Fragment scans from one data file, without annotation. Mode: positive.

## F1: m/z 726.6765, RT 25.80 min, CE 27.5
moz: [102.128,184.073]
intensity: [100,34]

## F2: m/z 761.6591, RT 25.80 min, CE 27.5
moz: [60.056,98.344,107.967,184.073]
intensity: [95,37,56,100]

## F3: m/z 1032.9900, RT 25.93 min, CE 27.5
moz: [81.070,102.127]
intensity: [79,100]

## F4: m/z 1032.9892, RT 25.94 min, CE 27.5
moz: [81.070,83.085,95.085,97.101,102.128,109.101,523.470,759.708]
intensity: [69,87,77,64,100,71,76,65]

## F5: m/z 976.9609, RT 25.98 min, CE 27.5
moz: [71.085,83.085,85.101,97.101,102.128,111.117]
intensity: [90,77,79,100,87,76]

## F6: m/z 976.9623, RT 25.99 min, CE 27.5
moz: [95.085,102.127]
intensity: [100,95]

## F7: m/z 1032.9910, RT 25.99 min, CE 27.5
moz: [95.085,98.345,102.128,523.470]
intensity: [68,82,100,76]

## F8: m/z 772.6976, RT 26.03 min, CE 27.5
moz: [59.061,60.056,81.070,95.085,109.101,121.101]
intensity: [80,100,96,73,76,67]

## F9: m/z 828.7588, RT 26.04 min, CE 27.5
moz: [81.070,93.070,95.085,109.101,184.074]
intensity: [100,47,78,53,75]

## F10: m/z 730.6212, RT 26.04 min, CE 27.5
moz: [81.070,93.070,95.085,105.070,107.085,109.101,121.101]
intensity: [98,100,91,68,69,80,76]

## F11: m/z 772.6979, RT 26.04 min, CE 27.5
moz: [59.061,60.056,81.070,95.085,109.101,423.274]
intensity: [67,85,100,66,61,59]

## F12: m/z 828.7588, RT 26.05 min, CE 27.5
moz: [81.070,93.070,95.085,107.085,109.101,135.117,149.132,184.073]
intensity: [72,62,100,45,67,43,49,97]

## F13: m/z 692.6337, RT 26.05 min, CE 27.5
moz: [81.070,93.070,95.085,109.101,184.073]
intensity: [98,52,100,58,76]

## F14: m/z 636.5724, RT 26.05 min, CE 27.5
moz: [59.061,60.056,60.081,81.070,95.085,102.128,107.085,109.101,121.101,135.117,184.073]
intensity: [39,100,43,64,66,74,41,52,63,42,95]

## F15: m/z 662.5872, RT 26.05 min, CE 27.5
moz: [67.054,81.070,93.070,95.085,105.070,107.085,109.101,121.101,133.101,147.117,184.073,383.140,439.202,495.265]
intensity: [50,92,64,100,54,58,78,77,48,43,57,49,52,78]

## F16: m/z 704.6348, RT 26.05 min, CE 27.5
moz: [59.061,60.056,67.054,81.070,95.085,107.967,109.101,121.101,184.074]
intensity: [42,82,39,67,72,100,68,51,77]

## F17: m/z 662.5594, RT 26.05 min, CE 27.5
moz: [81.070,93.070,95.086,107.085,109.101,121.101,149.132,383.139,439.202,495.265,551.328]
intensity: [88,65,100,92,95,73,63,58,72,84,60]

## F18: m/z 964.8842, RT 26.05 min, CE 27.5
moz: [69.070,81.070,83.085,95.085,97.101,109.101,111.117]
intensity: [60,75,69,59,100,61,52]

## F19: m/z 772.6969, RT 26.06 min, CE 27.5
moz: [59.060,60.056,69.070,81.070,93.070,95.085,109.101]
intensity: [67,64,44,72,52,100,79]

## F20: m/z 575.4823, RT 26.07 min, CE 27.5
moz: [81.070,95.085,98.343]
intensity: [100,94,84]

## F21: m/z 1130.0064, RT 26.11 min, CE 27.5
moz: [98.346,102.127,1130.006]
intensity: [46,54,100]

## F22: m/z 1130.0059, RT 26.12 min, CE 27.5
moz: [102.128]
intensity: [100]

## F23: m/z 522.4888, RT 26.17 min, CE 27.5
moz: [522.592]
intensity: [100]

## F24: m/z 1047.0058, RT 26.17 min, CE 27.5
moz: [81.070,83.085,85.101,95.085,97.101,102.128,109.101,523.470,551.504,577.519,747.720,773.738,774.731]
intensity: [56,36,30,70,38,82,42,45,74,100,56,88,29]

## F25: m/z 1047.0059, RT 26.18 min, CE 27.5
moz: [81.070,83.085,85.101,95.085,97.101,102.128,109.101,523.470,551.503,577.521,747.720,773.736]
intensity: [62,44,39,73,38,87,49,50,85,88,66,100]

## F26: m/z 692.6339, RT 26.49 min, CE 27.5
moz: [81.070,95.085,98.345]
intensity: [89,100,94]

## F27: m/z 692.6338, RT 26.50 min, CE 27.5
moz: [81.070,184.073]
intensity: [81,100]

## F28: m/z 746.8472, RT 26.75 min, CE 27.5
moz: [184.073,746.846]
intensity: [9,100]

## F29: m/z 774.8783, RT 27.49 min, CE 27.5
moz: [774.879]
intensity: [100]

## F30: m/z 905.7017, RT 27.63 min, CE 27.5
moz: [98.342]
intensity: [100]

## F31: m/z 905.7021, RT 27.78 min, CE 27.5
moz: [68.933,98.345]
intensity: [100,93]

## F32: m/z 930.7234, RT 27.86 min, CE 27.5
moz: [68.930,107.967,192.944,250.902]
intensity: [32,100,32,25]

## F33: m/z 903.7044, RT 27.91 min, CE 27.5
moz: [98.346,107.967]
intensity: [100,92]

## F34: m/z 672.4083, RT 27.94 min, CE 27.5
moz: [128.953,133.086,163.034,332.989]
intensity: [65,41,100,25]

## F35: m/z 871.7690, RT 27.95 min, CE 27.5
moz: [107.967,184.073,192.945,277.922,362.898]
intensity: [100,24,19,17,25]

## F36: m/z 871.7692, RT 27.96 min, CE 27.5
moz: [98.344,107.967,184.073]
intensity: [31,100,62]

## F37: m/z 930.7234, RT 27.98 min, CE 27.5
moz: [98.345,107.967]
intensity: [31,100]

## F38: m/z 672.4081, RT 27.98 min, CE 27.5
moz: [98.345,128.953,133.085,163.034]
intensity: [21,22,28,100]

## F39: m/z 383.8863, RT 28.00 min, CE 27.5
moz: [128.953,163.034]
intensity: [100,3]

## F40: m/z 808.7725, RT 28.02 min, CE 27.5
moz: [98.345,128.953,184.073]
intensity: [25,100,55]

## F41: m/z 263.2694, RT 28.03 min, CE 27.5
moz: [72.081,86.096,90.091,132.138,133.142,218.165]
intensity: [5,2,4,100,2,2]

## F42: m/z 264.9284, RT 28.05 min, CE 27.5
moz: [128.953,132.138,133.142]
intensity: [100,15,14]

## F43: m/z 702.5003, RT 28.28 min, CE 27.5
moz: [60.081,86.096,125.000,184.073]
intensity: [3,12,5,100]

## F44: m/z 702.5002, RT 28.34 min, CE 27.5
moz: [86.096,125.000,184.073]
intensity: [9,3,100]

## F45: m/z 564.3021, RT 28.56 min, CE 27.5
moz: [68.904]
intensity: [100]

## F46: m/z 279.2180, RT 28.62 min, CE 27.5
moz: [57.070,87.044,149.023,150.027,218.165,219.057]
intensity: [9,3,100,3,25,3]

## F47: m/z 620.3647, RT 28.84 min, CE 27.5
moz: [68.826,184.073]
intensity: [37,100]
